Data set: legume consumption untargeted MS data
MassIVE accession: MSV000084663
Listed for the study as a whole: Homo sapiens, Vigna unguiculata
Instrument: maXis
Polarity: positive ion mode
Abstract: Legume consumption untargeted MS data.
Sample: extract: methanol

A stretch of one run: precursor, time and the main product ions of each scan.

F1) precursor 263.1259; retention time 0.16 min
#mass/charge;rel_int
98.9793;6
108.9623;28
110.9790;4
126.9731;20
136.9701;5
138.9744;44
139.9763;3
144.9846;10
153.9834;3
154.9690;25
155.9662;5
162.9944;7
172.9786;16
182.9638;100
183.9645;13
184.9617;5
190.9904;9
200.9746;53
201.9755;7
210.9687;6
218.9843;26
219.9852;7

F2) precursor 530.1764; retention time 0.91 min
#mass/charge;rel_int
144.0813;3
146.0609;19
147.0610;2
159.0936;2
188.0713;100
189.0747;14
205.0981;19
206.1033;2

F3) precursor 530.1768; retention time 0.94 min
#mass/charge;rel_int
132.0453;2
144.0824;4
146.0608;14
159.0919;4
188.0714;100
189.0748;13
205.0985;16
206.1021;3

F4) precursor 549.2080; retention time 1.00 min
#mass/charge;rel_int
129.0534;2
132.0803;2
146.0609;13
159.0919;3
188.0715;100
189.0771;8
205.0984;16

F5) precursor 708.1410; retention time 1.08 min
#mass/charge;rel_int
134.0611;100
135.0644;7
151.0875;49
152.0895;7
156.0435;19
231.0445;24
235.9995;4
248.0705;15
253.0275;3
385.0197;5
403.0304;3

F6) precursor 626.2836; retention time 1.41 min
#mass/charge;rel_int
286.1407;2
393.9707;3
416.9767;2
476.9939;3
477.9939;2
478.9927;5
541.0091;11
559.0171;4
622.0276;5
623.0317;100
624.0339;27

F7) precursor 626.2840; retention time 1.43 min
#mass/charge;rel_int
394.9739;2
476.9974;3
477.9946;2
478.9915;3
540.0101;3
541.0092;11
559.0201;4
622.0273;5
623.0316;100
624.0353;29

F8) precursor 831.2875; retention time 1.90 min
#mass/charge;rel_int
259.0770;56
260.0813;7
277.0883;26
278.0914;5
303.0671;5
309.0835;10
344.1287;25
345.1307;6
377.1185;4
395.1277;5
435.1212;2
462.1700;7
479.1971;24
480.1985;6
523.1843;20
524.1920;6
550.1584;4
553.1854;3
567.1760;100
568.1805;32
569.1806;7
571.1744;2

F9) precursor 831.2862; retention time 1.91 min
#mass/charge;rel_int
259.0767;51
260.0789;4
277.0876;21
278.0894;5
303.0679;3
309.0851;9
321.0774;3
344.1286;32
345.1313;7
377.1240;5
395.1277;6
435.1216;3
462.1738;3
479.1974;23
480.2015;7
523.1846;19
524.1896;5
549.1678;3
567.1755;100
568.1786;30
569.1806;5
615.1436;3

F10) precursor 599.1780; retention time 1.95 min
#mass/charge;rel_int
152.0323;8
204.0111;2
206.0261;10
247.0514;5
248.0359;4
287.1017;12
293.0595;6
335.0683;100
336.0710;16
337.0663;7

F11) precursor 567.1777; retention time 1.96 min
#mass/charge;rel_int
130.0500;7
142.0191;4
147.0771;3
185.0257;3
188.0419;5
192.0330;7
206.0513;4
259.0764;100
260.0777;10
265.1165;7
277.0875;40
278.0881;7
287.1042;5
303.0750;54
303.1594;3
304.0760;11
305.0768;6
309.0848;3
344.1306;17
462.1712;4
479.1967;3
567.1771;10

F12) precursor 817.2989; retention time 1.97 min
#mass/charge;rel_int
130.0509;2
263.1017;3
265.1194;4
287.1013;18
288.1060;2
306.1060;4
307.0872;52
308.0904;7
328.1476;3
417.1357;5
418.1219;3
425.1295;18
426.1350;4
535.1830;4
536.1611;7
551.1977;10
552.2004;6
553.1873;100
554.1901;31
555.1934;5
556.1942;2
567.1725;4

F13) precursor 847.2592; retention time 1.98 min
#mass/charge;rel_int
233.0406;8
274.0413;65
275.0477;49
276.0503;12
277.0492;10
293.0580;21
301.0296;15
307.0376;100
308.0406;14
319.0386;24
360.0962;11
393.0916;12
411.1056;8
478.1399;10
480.1222;9
495.1684;28
496.1701;12
539.1578;31
565.1457;13
583.1500;87
584.1596;30
585.1497;12

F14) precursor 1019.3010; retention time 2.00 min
#mass/charge;rel_int
259.0759;10
277.0849;6
287.1006;26
303.0678;4
309.0841;3
321.0784;3
339.0870;4
344.1270;10
345.1364;2
479.1988;8
480.2079;3
491.0809;22
492.0780;5
509.0916;8
523.1851;11
524.1891;4
553.1877;3
567.1763;100
568.1801;34
569.1816;10
755.1904;13
756.1930;5

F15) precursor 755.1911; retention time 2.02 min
#mass/charge;rel_int
259.0764;100
260.0786;17
265.1182;4
277.0874;30
278.0905;6
287.1024;38
288.1038;8
303.0648;16
321.0784;17
339.0829;4
344.1322;28
345.1296;6
462.1828;7
479.1984;12
480.2013;6
491.0795;22
492.0824;7
509.0890;7
523.1870;14
524.1882;6
567.1762;59
568.1777;23

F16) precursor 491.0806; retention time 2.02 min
#mass/charge;rel_int
97.9932;12
116.0040;4
124.0053;6
130.0518;8
185.0252;6
188.0406;12
200.0396;9
206.0497;7
218.0507;12
242.0489;13
248.0616;5
259.0755;100
260.0599;10
260.0763;12
261.0650;5
265.0870;4
265.1209;7
277.0865;28
278.0868;6
287.1008;24
303.0721;5
321.0732;8

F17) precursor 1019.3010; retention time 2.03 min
#mass/charge;rel_int
259.0755;11
265.1145;5
287.1031;25
288.1057;11
303.0620;4
335.0671;4
344.1275;13
395.1326;4
431.1259;3
479.2050;9
480.1998;5
491.0787;15
492.0812;8
493.0808;4
509.0857;9
523.1900;10
553.1973;4
567.1770;100
568.1805;23
569.1767;8
755.1893;8
756.2097;4

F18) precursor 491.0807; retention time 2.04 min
#mass/charge;rel_int
97.9928;21
130.0493;8
139.0182;4
141.0332;4
188.0383;29
200.0390;14
206.0517;4
218.0529;6
230.0528;6
232.0623;5
240.0334;5
242.0525;17
244.9740;4
259.0766;100
260.0754;16
265.1152;6
277.0867;33
278.0872;6
287.1020;18
293.0850;4
303.0667;7
321.0747;9

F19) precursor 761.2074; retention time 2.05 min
#mass/charge;rel_int
232.9864;9
259.0774;8
265.1220;4
270.0756;6
287.1013;100
288.1019;18
289.1047;4
307.0988;4
309.0840;25
310.0881;8
397.1404;5
553.1874;6

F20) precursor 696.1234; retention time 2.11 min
#mass/charge;rel_int
130.0511;8
206.0503;3
211.0103;3
259.0774;18
265.1184;11
266.1239;6
270.0769;3
287.1003;100
288.1057;13
289.1070;3
303.0683;6
307.0367;3
321.0744;9
491.0826;19
492.0843;4

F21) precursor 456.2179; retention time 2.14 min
#mass/charge;rel_int
97.0658;4
115.0762;16
130.0494;7
175.0792;100
176.0818;9
177.0785;7
192.1075;25
193.1076;4
244.9762;3
253.1011;3
279.2658;5
287.0963;4

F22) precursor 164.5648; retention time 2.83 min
#mass/charge;rel_int
77.0406;19
95.0165;23
103.0424;63
108.0231;45
109.0228;31
110.0505;100
117.0655;25
120.0229;25
127.0420;20
128.0492;53
142.0340;33
151.0184;48
153.0456;86
154.0513;24
162.0090;33

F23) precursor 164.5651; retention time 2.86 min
#mass/charge;rel_int
95.0155;16
103.0427;100
108.0230;49
109.0217;14
109.0414;13
110.0499;89
115.0436;19
120.0245;13
124.0471;15
127.0427;14
128.0493;27
143.0627;14
144.0684;28
151.0195;50
153.0459;84
154.0537;39
162.0120;26
163.0201;32

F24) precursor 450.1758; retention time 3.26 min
#mass/charge;rel_int
153.0696;2
181.0654;5
182.0690;2
199.0764;25
200.0809;4
213.0918;100
214.0955;18

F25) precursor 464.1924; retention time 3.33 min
#mass/charge;rel_int
153.0703;4
181.0653;7
199.0763;100
200.0796;14
213.0917;32
214.0956;4
289.1091;2

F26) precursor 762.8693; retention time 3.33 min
#mass/charge;rel_int
70.0670;16
127.0867;9
155.0819;12
203.1035;36
205.1035;9
268.1292;40
300.1556;100
301.1641;10
325.1495;27
365.1845;8
396.2263;8
424.2186;31
470.2245;22
521.2884;10
535.2518;22
567.2813;21
568.2768;16
613.7936;8
634.3221;13
662.3231;10
691.3389;24
737.3352;10

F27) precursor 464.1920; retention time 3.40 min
#mass/charge;rel_int
153.0703;3
181.0657;5
199.0764;17
200.0795;3
213.0919;100
214.0952;14

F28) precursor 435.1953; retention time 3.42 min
#mass/charge;rel_int
84.0444;2
90.0930;4
130.0516;5
141.0703;5
153.0702;6
154.0757;2
155.0869;43
156.0905;4
162.0233;5
165.0709;29
166.0749;6
167.0866;8
168.0895;3
183.0811;100
184.0837;10
193.0773;17
194.0806;2
197.0410;5
199.0588;23
200.0626;4
213.0404;3
237.1096;2

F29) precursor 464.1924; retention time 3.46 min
#mass/charge;rel_int
153.0688;3
159.0304;2
163.0762;11
164.0816;4
181.0666;9
197.0631;38
198.0691;5
199.0761;100
200.0797;18
213.0916;55
214.0962;8
286.1114;3

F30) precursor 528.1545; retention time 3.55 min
#mass/charge;rel_int
183.0800;34
184.0862;12
197.0777;4
253.1393;6
259.0975;99
260.1005;29
263.0381;100
264.0410;18
265.0301;6
267.1232;11
268.1237;5
269.1366;6
271.1150;4
281.0833;4
281.1317;5
283.0658;12
283.1169;11
295.1167;5
352.1227;9
356.1167;12
435.1311;23
436.1293;5
